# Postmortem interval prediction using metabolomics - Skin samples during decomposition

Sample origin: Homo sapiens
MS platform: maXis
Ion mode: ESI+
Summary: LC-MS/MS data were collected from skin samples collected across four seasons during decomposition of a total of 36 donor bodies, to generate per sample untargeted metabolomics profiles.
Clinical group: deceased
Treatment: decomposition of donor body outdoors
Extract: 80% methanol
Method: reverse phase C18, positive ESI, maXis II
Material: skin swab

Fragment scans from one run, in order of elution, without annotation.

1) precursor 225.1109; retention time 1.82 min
mass|Int.
225.111|999
208.141|78
189.150|24
183.081|65
181.119|51
181.067|78
178.045|75
127.114|48
105.034|170

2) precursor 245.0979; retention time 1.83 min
mass|Int.
245.101|999
227.122|165
227.031|170
226.077|120
218.082|127
208.144|144
200.104|87
191.081|57
179.097|106
175.119|118
95.052|125

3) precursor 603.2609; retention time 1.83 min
mass|Int.
507.213|63
425.130|50
409.064|46
366.153|181
366.109|231
365.134|999
338.111|65
337.111|121
337.045|45
291.059|87
288.115|62
286.145|56
286.122|59
285.160|51
273.155|48
262.108|182
261.110|409
258.100|60
246.981|46
240.045|49
226.073|46
175.030|64

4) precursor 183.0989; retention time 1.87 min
mass|Int.
183.099|999
167.111|89
165.089|224
165.061|51
161.964|35
159.971|29
155.108|39
141.960|57
141.058|28
137.096|45
133.024|48
127.069|37
125.058|24
125.034|44
123.082|54
123.049|44
111.843|35
106.039|37
97.066|33
95.082|77
95.060|43
81.072|42

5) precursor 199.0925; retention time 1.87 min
mass|Int.
199.092|999
195.002|26
181.073|159
176.960|111
176.942|63
155.102|64
147.982|84
106.041|73
105.034|73

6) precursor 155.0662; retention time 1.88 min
mass|Int.
155.068|766
143.040|130
139.066|74
137.118|175
137.073|80
131.952|105
119.086|119
119.002|216
118.925|115
109.095|95
108.053|80
106.036|89
105.991|60
105.034|999

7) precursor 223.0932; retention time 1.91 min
mass|Int.
223.093|999
205.143|12
205.085|17
203.080|20
203.028|8
187.055|15
177.061|9
112.070|21

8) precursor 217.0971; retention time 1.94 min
mass|Int.
217.094|983
215.007|127
209.057|116
201.108|230
200.134|78
199.137|104
199.097|127
183.105|999
183.021|132
177.091|129
171.101|72
169.044|85
165.096|88
163.100|137
153.101|186
144.082|430
125.055|145
105.028|119

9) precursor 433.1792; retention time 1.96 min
mass|Int.
415.217|32
382.050|22
330.136|29
320.130|23
294.127|21
291.082|28
291.031|28
262.101|22
261.114|46
235.084|26
234.079|115
233.076|999
229.106|21
226.103|23
225.118|29
223.093|145
223.053|37
220.082|31
181.054|21
147.115|24
120.077|32

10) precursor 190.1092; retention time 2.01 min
mass|Int.
175.842|81
173.899|43
162.050|244
145.109|157
144.106|999
144.084|152
105.029|154

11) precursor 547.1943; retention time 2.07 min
mass|Int.
339.113|37
338.105|242
337.104|999
337.032|48
303.082|40
261.119|21
233.077|132

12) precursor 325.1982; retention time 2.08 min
mass|Int.
325.201|999
323.170|148
323.138|89
315.081|78
307.084|89
289.163|73
281.153|162
281.125|99
280.164|541
280.131|117
265.251|77
265.147|157
263.102|84
237.110|71
228.977|101
200.174|85
188.969|150
178.089|130
177.114|108
163.041|125
145.071|106
105.052|87

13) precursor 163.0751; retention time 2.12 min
mass|Int.
163.073|999
105.034|597
105.012|194
91.054|70

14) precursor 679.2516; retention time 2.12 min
mass|Int.
366.137|243
366.081|32
365.135|999
338.111|100
337.105|567

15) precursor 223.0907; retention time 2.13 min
mass|Int.
197.054|800
189.131|800
183.138|666
182.088|666
163.129|999
149.026|879
135.068|640
121.107|706
110.099|666

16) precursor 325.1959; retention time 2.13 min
mass|Int.
325.194|999
323.134|63
307.172|101
305.145|73
292.921|52
291.131|53
281.096|51
280.032|50
269.114|67
264.144|65
237.070|55
234.018|57
217.009|86
205.070|66
183.101|51
167.046|63
156.985|50
137.094|61
136.050|65
135.097|59
121.100|65
101.060|58

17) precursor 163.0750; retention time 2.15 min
mass|Int.
163.071|999
105.034|524

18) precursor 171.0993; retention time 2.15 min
mass|Int.
171.098|999
153.081|141
153.048|45
125.101|176
110.103|199
96.084|116

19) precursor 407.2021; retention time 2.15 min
mass|Int.
407.198|114
395.088|41
349.150|70
348.175|60
348.158|43
347.168|999
347.106|57
317.131|40
303.082|68
233.071|134
230.021|67
221.076|41
213.082|44
213.049|41
211.102|45
209.057|41
191.063|65
184.071|42
163.070|81
109.108|40
105.024|51
92.055|41

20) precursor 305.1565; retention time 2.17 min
mass|Int.
305.152|999
303.135|66
303.087|82
289.097|61
283.016|55
267.042|67
263.125|70
260.113|105
219.093|61
217.126|70
202.100|93
201.038|59
195.024|73
191.011|62
180.071|86
169.052|109
151.043|82
145.080|122
137.057|200
134.033|67
111.113|80
89.025|117

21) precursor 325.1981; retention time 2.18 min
mass|Int.
325.196|999
323.202|80
323.144|82
314.671|93
307.153|100
284.274|74
283.255|64
283.216|56
277.072|67
264.002|60
247.052|59
213.062|60
212.067|67
208.143|59
199.064|54
193.966|74
191.105|59
163.027|60
127.079|60
110.074|65
93.073|148
86.094|77

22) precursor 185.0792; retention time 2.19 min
mass|Int.
171.051|445
169.080|405
168.114|544
167.096|475
166.087|999
154.038|435
153.044|742
151.080|455
143.999|317
125.056|960
125.010|178
123.073|396
112.041|475

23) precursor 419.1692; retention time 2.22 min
mass|Int.
417.143|112
303.084|198
303.064|200
261.107|146
240.126|81
239.140|85
237.114|81
234.078|93
234.058|124
233.076|999
223.093|86
222.082|130
221.072|404
210.067|89
209.079|834
201.122|108
188.108|129
185.073|100
173.131|81
171.082|88
165.043|93
151.034|94

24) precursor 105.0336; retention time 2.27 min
mass|Int.
105.035|999
95.031|46

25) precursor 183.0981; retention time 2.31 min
mass|Int.
183.101|999
177.972|176
167.116|131
165.090|113
159.969|229
140.965|126
128.890|105
97.953|113
90.948|187

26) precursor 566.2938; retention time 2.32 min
mass|Int.
566.295|207
520.265|38
403.240|61
401.182|36
368.109|36
367.131|44
367.085|56
366.155|72
337.107|154
326.183|45
325.176|55
303.076|51
296.110|36
261.105|46
252.129|57
252.034|37
251.124|999
218.096|69
217.089|39
181.052|54
167.066|43
110.072|36

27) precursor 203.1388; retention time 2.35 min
mass|Int.
203.141|999
187.079|138
167.102|81
164.102|126
149.069|31
142.105|109
125.100|102
123.080|150
114.128|171
93.063|43
91.060|183

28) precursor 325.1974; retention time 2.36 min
mass|Int.
325.195|999
323.144|248
323.115|131
309.163|92
307.160|123
286.260|90
270.074|98
268.133|81
265.243|82
263.173|72
262.107|75
252.120|81
235.089|100
230.124|98
219.020|78
191.065|78
189.036|85
187.099|78
184.998|79
176.092|100
159.119|85
99.078|78

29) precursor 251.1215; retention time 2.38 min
mass|Int.
251.123|999
235.073|83
233.086|75
233.056|62
216.098|58
215.029|70
211.079|54
209.083|97
205.163|63
205.139|22
205.009|115
193.037|39
190.076|49
120.055|22
105.029|75
97.029|14

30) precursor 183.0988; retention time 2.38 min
mass|Int.
183.098|999
167.099|64
166.078|155
165.086|212
162.063|91
159.969|201
155.108|178
147.085|193
123.076|318
99.081|242
99.033|197
97.102|231

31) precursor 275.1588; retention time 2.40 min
mass|Int.
275.157|999
257.139|74
251.074|55
241.137|132
230.165|72
215.062|93
215.036|98
210.123|46
207.100|117
203.067|64
197.013|110
189.045|119
182.098|84
181.055|93
172.133|76
165.097|88
164.052|48
159.071|79
157.092|93
105.073|65
105.043|72
91.050|64

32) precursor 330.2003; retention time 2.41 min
mass|Int.
311.145|208
311.101|208
304.094|192
301.049|236
295.193|312
283.181|192
279.093|208
262.091|188
252.079|236
249.070|184
209.154|200
201.087|256
195.083|216
185.177|252
183.108|216
172.130|999
162.971|288
156.062|212
150.103|396
149.058|851
97.026|264
95.019|320

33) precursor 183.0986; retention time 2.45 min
mass|Int.
183.100|999
168.040|59
166.142|31
165.086|49
165.045|31
159.961|174
110.936|110
100.047|149
99.044|235

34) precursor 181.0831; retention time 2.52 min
mass|Int.
181.080|999
177.980|93
172.115|84
166.043|54
163.117|104
159.978|34
159.960|38
123.084|71
121.100|102
110.044|67
108.024|86
105.036|70

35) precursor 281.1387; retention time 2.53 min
mass|Int.
281.135|999
279.130|45
279.094|55
276.061|34
265.252|93
265.135|125
249.016|35
247.212|35
235.062|41
204.024|36
201.119|39
199.144|41
197.019|46
193.119|39
166.086|36
165.065|39
158.017|37
139.112|48
117.078|35
99.106|34
95.082|35
86.093|36

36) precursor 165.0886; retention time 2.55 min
mass|Int.
165.088|999
163.037|162
120.068|149
107.038|99
106.035|134

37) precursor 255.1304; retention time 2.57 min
mass|Int.
247.088|69
237.216|63
237.153|63
217.048|44
211.078|42
196.096|67
195.097|999
185.097|53
178.038|53
171.173|63
167.131|41
163.078|53
143.101|61
139.037|51
136.079|54
135.123|46
129.093|47
127.139|54
125.095|62
113.075|40
105.039|48
83.021|53

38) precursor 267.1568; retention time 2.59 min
mass|Int.
249.119|999
249.085|600
233.079|261
231.127|994
229.073|322
225.086|244
222.165|300
213.119|600
207.131|244
203.111|488
192.113|278
191.104|372
191.061|266
176.115|322
173.092|289
172.075|500
163.120|427
139.051|305
135.086|272
130.054|305
125.052|294
105.026|372

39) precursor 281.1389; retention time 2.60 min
mass|Int.
279.171|591
265.148|541
263.236|500
263.133|791
247.248|999
247.224|508
234.054|558
221.079|616
207.073|533
207.036|566
179.153|541
178.061|549
165.096|683
161.054|508
157.087|950
147.079|483
140.116|500
139.061|808
121.073|533
119.088|750
106.034|608
95.086|583

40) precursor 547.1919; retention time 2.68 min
mass|Int.
545.191|20
365.126|26
339.109|51
338.110|182
338.068|23
337.105|999
261.113|48
249.110|30
233.080|108
233.047|29

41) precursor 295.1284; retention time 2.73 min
mass|Int.
295.129|999
293.139|186
279.226|89
278.220|92
277.221|96
277.120|361
253.078|99
211.065|112
197.109|135
191.096|129
171.132|91
165.040|92
160.992|87
155.068|94
152.033|96
149.052|96
141.129|92
127.071|143
125.099|104
111.084|148
106.020|122
98.977|107

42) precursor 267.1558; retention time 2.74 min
mass|Int.
267.156|999
265.144|71
265.106|63
251.122|52
250.117|123
249.146|54
249.113|601
249.053|56
237.066|45
205.161|56
189.079|67
188.079|40
188.045|40
187.078|78
180.111|37
160.089|40
159.081|67
158.064|37
157.027|48
144.069|44
137.135|62
121.060|40

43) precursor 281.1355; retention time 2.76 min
mass|Int.
281.135|999
265.250|27
265.138|26
264.133|27
263.136|77
263.106|27
245.146|32
235.138|24
235.065|24
227.206|36
222.991|30
195.106|24
194.107|32
166.081|25
165.088|85
163.082|22
123.022|22
121.098|31
121.033|30
111.086|25
109.067|27
81.071|29

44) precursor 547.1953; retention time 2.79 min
mass|Int.
365.118|25
339.115|35
338.104|157
337.180|26
337.103|999
337.049|111
307.157|27
261.095|22
251.131|29
233.072|61
181.055|29

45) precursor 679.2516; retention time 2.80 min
mass|Int.
367.162|49
367.115|28
366.138|232
366.060|29
365.135|999
365.066|102
339.146|38
338.113|145
337.103|626

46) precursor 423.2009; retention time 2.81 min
mass|Int.
406.192|76
405.198|207
388.173|124
387.182|177
387.154|147
373.151|78
356.161|108
355.152|239
250.113|89
249.111|147
249.089|118
233.118|80
231.092|92
228.098|97
219.101|141
194.086|107
193.084|300
193.060|92
168.074|74
168.059|101
167.073|999
163.073|225

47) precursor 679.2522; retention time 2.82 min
mass|Int.
367.148|32
367.125|26
366.131|167
365.134|999
363.170|21
338.107|62
337.104|562
329.142|29
249.114|26

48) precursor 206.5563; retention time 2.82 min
mass|Int.
203.030|762
203.009|644
197.005|565
189.118|434
189.097|460
189.008|473
188.072|447
178.943|473
171.097|631
151.075|565
149.103|986
109.064|999

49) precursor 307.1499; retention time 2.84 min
mass|Int.
307.147|999
305.146|148
291.199|174
291.162|127
288.042|103
287.203|142
287.138|103
283.037|134
282.107|155
267.054|111
266.155|158
249.120|203
230.143|150
204.142|119
197.131|153
176.047|100
173.105|150
172.954|140
160.986|140
157.112|140
155.100|142
114.966|145

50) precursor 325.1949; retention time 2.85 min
mass|Int.
323.211|210
323.145|999
307.199|263
305.136|410
265.252|247
265.148|210
259.160|232
237.040|247
235.067|216
225.973|204
215.139|210
199.054|639
198.014|172
181.049|486
177.158|207
170.061|285
170.047|229
169.060|466
165.097|204
155.066|169
114.064|266
109.028|197

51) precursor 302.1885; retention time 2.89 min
mass|Int.
300.152|379
293.100|260
286.126|321
285.107|210
283.122|203
273.070|245
247.004|210
243.115|207
237.097|222
219.066|276
201.147|226
197.114|218
188.088|999
185.119|207
183.081|199
181.049|299
173.098|276
172.136|280
169.080|337
145.080|256
141.070|207
101.064|234

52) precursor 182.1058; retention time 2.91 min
mass|Int.
177.960|154
175.052|436
171.062|627
167.057|708
165.056|327
164.134|999
164.123|954
163.130|799
159.962|373
155.103|272
155.083|336
153.052|554
147.122|327
145.021|590
142.035|500
141.965|327
121.025|509
110.031|681
108.022|418
98.970|518
82.042|691

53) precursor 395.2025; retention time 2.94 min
mass|Int.
395.207|199
393.158|85
375.074|70
361.155|71
344.152|75
326.031|81
317.084|75
300.933|72
283.106|83
272.126|91
235.136|106
234.079|114
234.054|125
233.077|999
224.084|80
201.123|68
189.102|113
185.112|595
177.177|77
177.070|68
172.043|83
99.045|77

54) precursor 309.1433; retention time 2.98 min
mass|Int.
309.143|999
307.148|60
307.097|107
293.173|46
293.137|41
291.137|155
275.157|47
266.175|36
257.091|41
250.116|40
220.072|34
211.137|42
193.114|38
181.073|42
169.086|38
164.082|38
163.113|40
152.048|46
149.059|36
139.046|44
123.084|36
105.033|43

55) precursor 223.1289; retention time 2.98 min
mass|Int.
223.130|999
208.038|101
207.131|48
207.110|34
204.167|59
204.144|47
199.041|47
181.110|40
180.100|41
179.074|102
172.964|49
162.030|71
145.092|47
139.056|108

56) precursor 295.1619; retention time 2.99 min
mass|Int.
293.119|653
279.144|663
277.205|534
275.113|682
261.097|564
259.160|544
215.025|910
212.120|712
197.009|514
191.101|554
169.097|673
167.075|603
165.007|633
163.152|702
161.049|851
157.098|861
139.115|633
139.051|999
139.029|682
131.084|603
122.039|584
105.037|544

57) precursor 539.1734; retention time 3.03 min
mass|Int.
539.172|999
537.293|92
521.179|100
365.136|166
338.104|138
337.086|368
329.087|176
327.137|190
326.190|122
321.138|126
307.140|110
300.095|107
283.130|92
267.147|114
265.141|111
265.076|152
264.173|113
223.128|148
213.112|106
207.079|87
181.043|183
139.044|107

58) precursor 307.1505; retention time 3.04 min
mass|Int.
307.152|999
305.133|66
305.092|37
289.181|23
289.147|22
289.121|22
271.158|17
265.136|24
249.061|15
247.130|18
245.017|21
231.008|19
221.136|15
189.137|24
175.058|16
167.075|16
166.085|15
163.101|20
163.078|20
159.077|19
154.095|19
127.022|17

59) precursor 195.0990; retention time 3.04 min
mass|Int.
195.098|999
179.060|119
178.105|32
177.125|89
168.106|60
150.081|119
119.084|94
91.059|111

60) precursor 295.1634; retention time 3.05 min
mass|Int.
295.162|999
293.170|27
293.134|52
293.060|25
285.090|33
277.185|24
259.116|30
259.049|35
254.111|26
251.145|32
237.079|29
225.021|29
195.133|26
179.007|32
178.062|28
177.064|26
177.045|48
139.053|54
122.033|26
121.038|24
105.070|25
95.058|24

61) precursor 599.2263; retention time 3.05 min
mass|Int.
597.240|146
415.158|391
401.165|126
365.132|450
343.098|516
337.091|216
323.140|133
295.161|102
285.124|137
283.154|412
269.171|102
265.109|296
227.052|170
217.088|135
205.091|160
199.062|115
182.050|202
181.048|999
181.010|123
174.055|104
168.080|102
133.054|102

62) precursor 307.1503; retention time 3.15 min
mass|Int.
307.150|999
305.128|28
291.189|18
291.135|72
291.079|18
289.135|31
273.060|28
271.087|22
264.076|23
251.055|22
245.177|21
233.065|17
215.897|20
208.119|20
193.085|21
171.141|21
163.081|27
151.044|19
121.040|25
107.077|17
99.061|20
97.064|18

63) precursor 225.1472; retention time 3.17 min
mass|Int.
209.156|750
209.105|700
208.040|525
207.141|999
207.113|475
207.074|500
207.013|500
191.122|500
191.087|800
185.100|824
181.128|737
173.075|774
173.046|737
171.064|462
165.046|500
163.113|550
160.990|625
156.085|637
155.075|637
139.108|412
97.064|737
